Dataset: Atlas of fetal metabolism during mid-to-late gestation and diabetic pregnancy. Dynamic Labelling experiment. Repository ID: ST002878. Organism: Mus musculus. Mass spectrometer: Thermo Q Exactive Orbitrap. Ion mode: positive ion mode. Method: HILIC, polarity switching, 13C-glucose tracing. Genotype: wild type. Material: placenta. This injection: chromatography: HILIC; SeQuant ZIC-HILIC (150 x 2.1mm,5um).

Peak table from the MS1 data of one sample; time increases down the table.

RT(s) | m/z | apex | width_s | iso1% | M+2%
1326 | 274.9433 | 6.4e4 | 428 | - | -
1326 | 145.0185 | 5.2e4 | 331 | - | -
1326 | 136.0213 | 4.6e4 | 122 | - | -
1326 | 215.0938 | 3.5e4 | 387 | - | -
1326 | 78.0135 | 1.0e4 | 272 | - | -
1326 | 251.9775 | 9.6e3 | 295 | - | -
1326 | 174.9846 | 9.6e3 | 265 | - | -
1326 | 312.8989 | 6.9e3 | 278 | - | -
1326 | 242.1574 | 6.7e3 | 371 | - | -
1326 | 612.8161 | 5.2e3 | 371 | - | -
1326 | 282.9244 | 4.3e3 | 125 | - | -
1329 | 453.8710 | 7.7e3 | 288 | - | -
1329 | 95.0399 | 3.8e3 | 50 | - | -
1329 | 235.0746 | 3.5e3 | 59 | - | -
1329 | 171.1201 | 3.3e3 | 49 | - | -
1329 | 182.1172 | 3.3e3 | 36 | - | -
1329 | 157.1333 | 3.0e3 | 53 | - | -
1333 | 100.0396 | 7.3e3 | 528 | - | -
1333 | 173.0165 | 4.6e3 | 79 | - | -
1333 | 200.9382 | 3.5e3 | 40 | - | -
1333 | 182.0844 | 3.2e3 | 26 | - | -
1333 | 158.0963 | 2.9e3 | 33 | - | -
1333 | 93.0702 | 2.9e3 | 36 | - | -
1336 | 102.0552 | 5.4e4 | 216 | - | -
1336 | 80.0250 | 6.5e3 | 515 | - | -
1336 | 170.0809 | 3.7e3 | 109 | - | -
1336 | 168.1016 | 3.5e3 | 53 | - | -
1336 | 261.1586 | 2.9e3 | 30 | - | -
1339 | 122.0028 | 7.5e3 | 200 | - | -
1339 | 157.1221 | 7.1e3 | 381 | - | -
1339 | 209.1283 | 3.7e3 | 76 | - | -
1339 | 193.0018 | 3.7e3 | 26 | - | -
1343 | 96.0239 | 1.6e4 | 288 | - | -
1343 | 185.1170 | 6.2e3 | 298 | - | -
1343 | 141.0655 | 5.0e3 | 321 | - | -
1343 | 322.9043 | 4.7e3 | 30 | - | -
1343 | 84.0812 | 3.8e3 | 40 | - | -
1343 | 174.1120 | 3.6e3 | 83 | - | -
1343 | 438.8533 | 3.5e3 | 40 | - | -
1343 | 151.0862 | 3.4e3 | 56 | - | -
1343 | 196.0965 | 2.9e3 | 36 | - | -
1343 | 149.0958 | 2.8e3 | 43 | - | -
1346 | 234.0885 | 5.3e3 | 20 | - | -
1346 | 376.8993 | 4.5e3 | 50 | - | -
1346 | 152.0703 | 4.3e3 | 171 | - | -
1346 | 262.1427 | 3.5e3 | 30 | - | -
1346 | 224.1269 | 3.5e3 | 40 | - | -
1346 | 213.1226 | 3.4e3 | 40 | - | -
1346 | 217.0056 | 3.1e3 | 56 | - | -
1346 | 159.1012 | 2.7e3 | 30 | - | -
1346 | 209.1169 | 2.6e3 | 33 | - | -
1349 | 296.9252 | 5.9e4 | 488 | - | -
1349 | 218.9482 | 4.8e4 | 398 | - | -
1349 | 121.0188 | 3.6e4 | 223 | - | -
1349 | 212.1264 | 8.0e3 | 56 | - | -
1349 | 165.0084 | 6.6e3 | 236 | - | -
1349 | 344.8861 | 4.8e3 | 26 | - | -
1349 | 298.9221 | 4.3e3 | 213 | - | -
1353 | 378.8738 | 1.4e4 | 501 | - | -
1353 | 200.9500 | 1.3e4 | 344 | - | -
1353 | 142.0053 | 1.1e4 | 243 | - | -
1353 | 360.8630 | 1.1e4 | 525 | - | -
1353 | 240.9427 | 8.3e3 | 33 | - | -
1353 | 300.9091 | 5.9e3 | 158 | - | -
1353 | 354.0345 | 4.7e3 | 82 | - | -
1353 | 593.9318 | 4.1e3 | 13 | - | -
1353 | 266.9137 | 4.0e3 | 26 | - | -
1353 | 87.0444 | 3.9e3 | 59 | - | -
1353 | 139.0864 | 3.5e3 | 96 | - | -
1353 | 97.0763 | 3.4e3 | 43 | - | -
1353 | 196.9378 | 3.3e3 | 16 | - | -
1353 | 384.8786 | 3.2e3 | 16 | - | -
1353 | 133.0857 | 3.0e3 | 39 | - | -
1353 | 136.1118 | 2.8e3 | 40 | - | -
1356 | 143.1064 | 1.7e4 | 491 | - | -
1356 | 362.8966 | 1.7e4 | 40 | - | -
1356 | 400.8556 | 1.1e4 | 30 | - | -
1356 | 366.8683 | 1.0e4 | 26 | - | -
1356 | 212.1285 | 6.7e3 | 36 | - | -
1356 | 444.8450 | 6.5e3 | 33 | - | -
1356 | 550.8097 | 5.1e3 | 23 | - | -
1356 | 280.9349 | 5.1e3 | 20 | - | -
1356 | 184.9194 | 4.7e3 | 33 | - | -
1356 | 280.1205 | 4.5e3 | 63 | - | -
1356 | 466.8268 | 4.3e3 | 16 | - | -
1356 | 199.0958 | 3.9e3 | 112 | - | -
1356 | 382.8439 | 3.8e3 | 33 | - | -
1356 | 488.8083 | 3.5e3 | 20 | - | -
1356 | 241.2159 | 2.7e3 | 30 | - | -
1356 | 168.0650 | 2.4e3 | 26 | - | -
1359 | 140.9712 | 6.2e4 | 73 | - | -
1359 | 300.8964 | 1.7e4 | 36 | - | -
1359 | 240.9297 | 1.6e4 | 29 | - | -
1359 | 186.9115 | 8.6e3 | 36 | - | -
1359 | 306.9009 | 8.3e3 | 23 | - | -
1359 | 206.9427 | 7.9e3 | 33 | - | -
1359 | 284.9195 | 6.7e3 | 33 | - | -
1359 | 422.8377 | 5.5e3 | 26 | - | -
1359 | 212.0662 | 4.1e3 | 36 | - | -
1359 | 155.0812 | 3.7e3 | 79 | - | -
1359 | 178.0349 | 2.9e3 | 33 | - | -
1362 | 102.0551 | 6.0e4 | 23 | - | -
1362 | 322.8783 | 9.0e3 | 26 | - | -
1362 | 262.9118 | 6.6e3 | 26 | - | -
1362 | 162.9530 | 6.5e3 | 30 | - | -
1362 | 388.8499 | 6.4e3 | 20 | - | -
1362 | 346.8935 | 5.3e3 | 13 | - | -
1362 | 127.0501 | 4.8e3 | 528 | - | -
1362 | 76.0762 | 3.1e3 | 13 | - | -
1366 | 180.9636 | 4.5e4 | 33 | - | -
1366 | 286.9273 | 1.7e4 | 20 | - | -
1366 | 250.8911 | 8.9e3 | 26 | - | -
1366 | 378.9041 | 8.4e3 | 20 | - | -
1366 | 129.0908 | 8.4e3 | 367 | - | -
1366 | 272.9141 | 7.5e3 | 20 | - | -
1366 | 467.9856 | 6.9e3 | 20 | - | -
1366 | 402.0145 | 6.8e3 | 23 | - | -
1366 | 316.9039 | 6.2e3 | 23 | - | -
1366 | 484.8934 | 6.2e3 | 23 | - | -
1366 | 108.0445 | 3.5e3 | 92 | - | -
1369 | 351.4515 | 8.6e3 | 13 | - | -
1369 | 423.9597 | 8.3e3 | 20 | - | -
1369 | 290.8832 | 7.9e3 | 23 | - | -
1369 | 484.8407 | 5.2e3 | 17 | - | -
1369 | 202.9454 | 5.0e3 | 16 | - | -
1369 | 463.9518 | 4.7e3 | 13 | - | -
1369 | 312.9068 | 4.6e3 | 17 | - | -
1369 | 126.0661 | 3.4e3 | 33 | - | -
1372 | 552.8089 | 5.9e4 | 13 | - | -
1372 | 486.8374 | 5.2e4 | 13 | - | -
1372 | 424.8629 | 3.9e4 | 26 | - | -
1372 | 592.8006 | 2.7e4 | 13 | - | -
1372 | 530.8271 | 2.6e4 | 23 | - | -
1372 | 235.9207 | 7.9e3 | 17 | - | -
1372 | 296.9172 | 7.3e3 | 13 | - | -
1372 | 352.8987 | 5.1e3 | 17 | - | -
1372 | 228.0059 | 4.8e3 | 30 | - | -
1372 | 356.8545 | 4.7e3 | 20 | - | -
1372 | 507.9784 | 4.6e3 | 17 | - | -
1376 | 216.0659 | 2.5e4 | 121 | - | -
1376 | 212.0809 | 2.0e4 | 23 | - | -
1376 | 89.0713 | 6.8e3 | 256 | - | -
1376 | 143.0813 | 6.6e3 | 348 | - | -
1376 | 128.9471 | 5.6e3 | 43 | - | -
1379 | 213.0939 | 3.1e4 | 27 | - | -
1379 | 144.9927 | 1.5e4 | 83 | - | -
1379 | 335.1563 | 1.5e4 | 20 | - | -
1379 | 113.0598 | 1.1e4 | 269 | - | -
1379 | 235.1690 | 1.0e4 | 23 | - | -
1379 | 136.0755 | 7.9e3 | 401 | - | -
1379 | 125.0596 | 7.5e3 | 118 | - | -
1379 | 150.1122 | 5.9e3 | 565 | - | -
1379 | 140.0704 | 5.3e3 | 494 | - | -
1379 | 240.1700 | 4.6e3 | 54 | - | -
1379 | 124.1121 | 4.2e3 | 296 | - | -
1382 | 400.2428 | 8.3e4 | 16 | 21 | -
1382 | 199.1689 | 7.1e4 | 13 | - | -
1382 | 193.1332 | 6.4e4 | 16 | 14 | 29
1382 | 314.3042 | 6.3e4 | 13 | - | -
1382 | 166.9746 | 5.8e4 | 46 | - | -
1382 | 318.2991 | 5.0e4 | 10 | - | -
1382 | 250.1770 | 5.0e4 | 13 | - | -
1382 | 286.2731 | 4.9e4 | 13 | - | -
1382 | 107.0704 | 4.7e4 | 13 | - | -
1382 | 313.1746 | 4.7e4 | 20 | 16 | -
1382 | 212.1638 | 4.7e4 | 13 | - | -
1382 | 294.2054 | 4.7e4 | 13 | - | -
1382 | 111.1170 | 4.5e4 | 13 | - | -
1382 | 283.1643 | 4.2e4 | 16 | - | -
1382 | 258.2422 | 3.7e4 | 13 | - | -
1382 | 222.1483 | 3.6e4 | 10 | - | -
1382 | 177.0542 | 3.5e4 | 13 | - | -
1382 | 198.0006 | 3.4e4 | 13 | - | -
1382 | 340.3197 | 3.3e4 | 13 | - | -
1382 | 315.2519 | 3.3e4 | 10 | - | -
1382 | 214.1794 | 3.3e4 | 13 | - | -
1382 | 335.1954 | 3.3e4 | 13 | - | -
1382 | 151.0962 | 3.3e4 | 13 | - | -
1382 | 177.1270 | 3.3e4 | 13 | - | -
1382 | 227.2000 | 3.1e4 | 13 | - | -
1382 | 327.0069 | 3.0e4 | 13 | - | -
1382 | 119.0855 | 3.0e4 | 20 | - | -
1382 | 249.1844 | 2.9e4 | 16 | - | -
1382 | 197.0166 | 2.9e4 | 13 | - | -
1382 | 406.2210 | 2.7e4 | 13 | - | -
1382 | 370.2323 | 2.7e4 | 13 | - | -
1382 | 329.0039 | 2.7e4 | 13 | - | -
1382 | 137.0958 | 2.7e4 | 16 | - | -
1382 | 375.1877 | 2.7e4 | 13 | - | -
1382 | 163.1325 | 2.7e4 | 20 | - | -
1382 | 296.9251 | 2.5e4 | 13 | - | -
1382 | 125.0960 | 2.3e4 | 16 | - | -
1382 | 203.1063 | 2.3e4 | 10 | - | -
1382 | 219.0984 | 2.3e4 | 13 | - | -
1382 | 123.1168 | 2.2e4 | 16 | - | -
1382 | 298.2732 | 2.2e4 | 10 | - | -
1382 | 213.1841 | 2.2e4 | 20 | - | -
1382 | 135.1166 | 2.1e4 | 13 | - | -
1382 | 297.1586 | 2.0e4 | 13 | - | -
1382 | 233.1893 | 2.0e4 | 10 | - | -
